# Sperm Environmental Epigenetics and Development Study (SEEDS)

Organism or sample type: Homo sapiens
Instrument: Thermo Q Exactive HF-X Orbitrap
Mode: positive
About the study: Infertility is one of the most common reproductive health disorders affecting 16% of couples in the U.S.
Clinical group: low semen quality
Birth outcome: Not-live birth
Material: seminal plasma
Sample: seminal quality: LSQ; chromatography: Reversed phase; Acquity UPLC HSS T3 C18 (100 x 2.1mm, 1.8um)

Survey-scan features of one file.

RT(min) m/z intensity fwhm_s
5.67 139.073 1.7e7 6
5.67 91.054 1.2e6 11
5.67 136.076 1.1e6 6
5.67 125.060 5.5e5 17
5.67 153.992 3.3e5 9
5.67 182.081 3.3e5 25
5.70 197.079 9.9e5 28
5.70 158.964 4.9e5 78
5.72 132.958 1.4e7 17
5.75 527.862 1.5e7 6
5.75 528.063 1.1e7 6
5.75 527.661 1.1e7 6
5.75 668.348 2.2e6 8
5.75 246.201 2.0e6 8
5.75 197.006 4.6e5 31
5.80 573.554 8.2e6 6
5.80 542.778 7.3e6 5
5.80 573.804 5.0e6 6
5.80 443.883 8.7e5 11
5.80 676.840 5.6e5 6
5.80 186.076 3.9e5 126
5.83 648.730 2.7e6 8
5.83 390.187 1.9e6 6
5.85 197.129 5.9e6 6
5.85 623.302 4.1e6 8
5.85 637.199 9.4e5 6
5.85 144.998 3.4e5 88
5.88 537.268 1.2e7 6
5.88 305.157 7.9e6 5
5.88 794.555 2.4e6 5
5.88 447.558 2.0e6 8
5.88 260.217 1.7e6 9
5.88 794.388 9.9e5 6
5.88 596.419 9.7e5 5
5.88 953.265 9.6e5 6
5.88 286.176 8.3e5 9
5.88 681.334 6.1e5 14
5.88 953.867 5.8e5 12
5.90 953.466 7.9e5 9
5.90 263.130 7.5e5 12
5.93 511.268 6.3e6 9
5.93 799.234 1.9e6 12
5.93 119.090 3.5e5 12
5.95 132.958 1.4e7 20
5.95 285.121 5.8e6 29
5.95 170.021 7.9e5 8
5.95 263.147 7.8e5 18
5.95 148.039 5.4e5 12
5.95 307.103 5.3e5 21
5.95 508.142 5.2e5 17
5.95 182.081 4.7e5 11
5.95 174.991 4.6e5 76
5.95 605.173 4.5e5 12
5.95 223.094 3.7e5 37
5.95 158.017 3.4e5 100
5.95 129.053 3.4e5 17
5.95 87.044 3.3e5 62
5.98 533.036 1.5e7 5
5.98 533.287 1.4e7 5
5.98 628.332 8.9e6 6
5.98 628.081 6.5e6 8
5.98 502.867 5.4e6 5
5.98 710.713 4.9e6 5
5.98 676.824 3.0e6 9
5.98 628.833 3.0e6 6
5.98 503.067 2.9e6 8
5.98 161.012 2.5e6 14
5.98 675.542 1.5e6 5
5.98 675.341 1.3e6 6
5.98 665.338 8.5e5 8
5.98 154.965 4.1e5 616
6.01 120.081 1.3e7 12
6.01 694.549 1.3e6 9
6.01 115.075 1.3e6 8
6.01 694.750 8.4e5 9
6.01 235.094 7.8e5 23
6.01 665.538 7.6e5 8
6.01 74.068 3.6e5 67
6.01 225.110 3.3e5 20
6.03 656.325 1.1e7 5
6.03 492.245 5.7e6 6
6.03 155.068 2.7e6 5
6.03 519.512 7.0e5 9
6.03 107.049 4.0e5 109
6.03 154.084 4.0e5 109
6.03 138.054 3.7e5 66
6.06 116.071 8.0e6 25
6.06 333.270 1.1e6 6
6.06 263.147 1.1e6 21
6.06 103.054 9.3e5 31
6.06 169.086 4.2e5 6
6.06 164.988 3.2e5 8
6.08 740.388 8.2e6 5
6.08 592.311 7.4e6 5
6.08 592.512 6.4e6 5
6.08 740.639 4.5e6 5
6.11 120.081 1.3e7 14
6.11 195.099 1.3e6 21
6.11 183.063 1.2e6 8
6.11 157.086 3.6e5 14
6.11 263.150 3.4e5 18
6.14 191.068 1.2e6 20
6.14 264.136 1.0e6 29
6.14 111.023 3.3e5 72
6.16 269.222 3.0e6 8
6.16 213.110 2.1e6 6
6.16 537.438 5.8e5 6
6.16 290.743 5.0e5 8
6.16 152.071 4.3e5 26
6.19 519.427 1.4e7 8
6.19 555.281 5.9e6 6
6.19 462.234 5.4e6 4
6.19 251.704 4.0e6 4
6.19 923.796 2.6e6 4
6.21 692.847 1.3e7 6
6.21 555.081 1.3e7 4
6.21 693.600 8.7e6 6
6.21 462.401 8.1e6 4
6.21 750.378 6.0e6 4
6.21 750.579 4.2e6 4
6.21 750.779 2.6e6 4
6.21 299.079 3.3e5 11
6.24 750.177 5.3e6 4
6.24 732.972 4.7e6 5
6.24 109.065 3.7e5 46
6.26 618.318 4.1e6 8
6.26 681.580 1.8e6 6
6.26 681.329 1.1e6 6
6.26 123.044 7.7e5 316
6.26 96.044 3.4e5 133
6.28 132.958 1.5e7 9
6.28 521.443 1.5e7 5
6.28 193.084 4.8e6 19
6.28 252.712 3.9e6 5
6.28 161.012 2.5e6 18
6.31 134.997 1.2e7 32
6.31 84.960 8.6e6 151
6.31 692.748 3.2e6 6
6.31 692.948 3.0e6 6
6.31 693.149 2.3e6 6
6.31 692.547 2.2e6 6
6.31 865.934 8.9e5 8
6.31 111.081 8.0e5 22
6.31 865.683 7.4e5 6
6.31 236.990 3.3e5 105
6.34 166.985 8.8e6 55
6.34 135.044 6.4e5 23
6.34 740.384 5.1e5 8
6.34 153.091 4.5e5 22
6.34 270.230 3.8e5 9
6.36 157.026 3.3e5 17
6.39 577.289 8.7e6 8
6.42 723.557 7.3e6 5
6.42 209.078 1.5e6 11
6.42 415.219 4.1e5 11
6.42 115.039 3.4e5 25
6.44 196.003 1.4e7 122
6.44 171.099 4.2e6 19
6.44 83.022 2.6e6 92
6.44 312.222 1.4e6 8
6.44 127.075 4.9e5 67
6.44 153.089 4.6e5 72
6.44 149.016 3.4e5 17
6.44 164.989 3.4e5 9
6.44 116.988 3.4e5 22
6.44 204.226 3.4e5 107
6.44 195.063 3.2e5 74
6.47 349.183 5.8e6 6
6.47 540.294 2.4e6 5
6.47 540.044 2.2e6 9
6.47 720.057 9.6e5 8
6.47 304.225 4.5e5 9
6.50 134.118 9.6e6 74
6.50 650.998 2.2e6 8
6.50 260.186 1.7e6 8
6.50 121.029 1.4e6 5
6.50 167.068 8.3e5 44
6.50 153.055 3.8e5 9
6.52 118.979 1.2e7 65
6.52 134.997 1.1e7 19
6.52 693.198 4.6e5 25
6.55 621.519 1.7e7 5
6.55 710.155 2.3e6 6
6.55 710.355 2.1e6 6
6.55 710.556 1.4e6 6
6.55 677.086 1.3e6 6
6.55 710.756 6.2e5 6
6.55 596.669 6.1e5 24
6.55 239.125 4.6e5 8
6.57 621.118 1.2e7 5
6.60 698.354 3.6e6 8
6.60 698.555 3.2e6 11
6.60 698.154 2.3e6 5
6.60 698.755 2.3e6 9
6.60 698.956 1.5e6 5
6.60 872.942 1.0e6 6
6.60 205.084 7.7e5 11
6.63 269.222 6.0e6 9
6.63 537.438 1.1e6 13
6.63 305.233 5.7e5 11
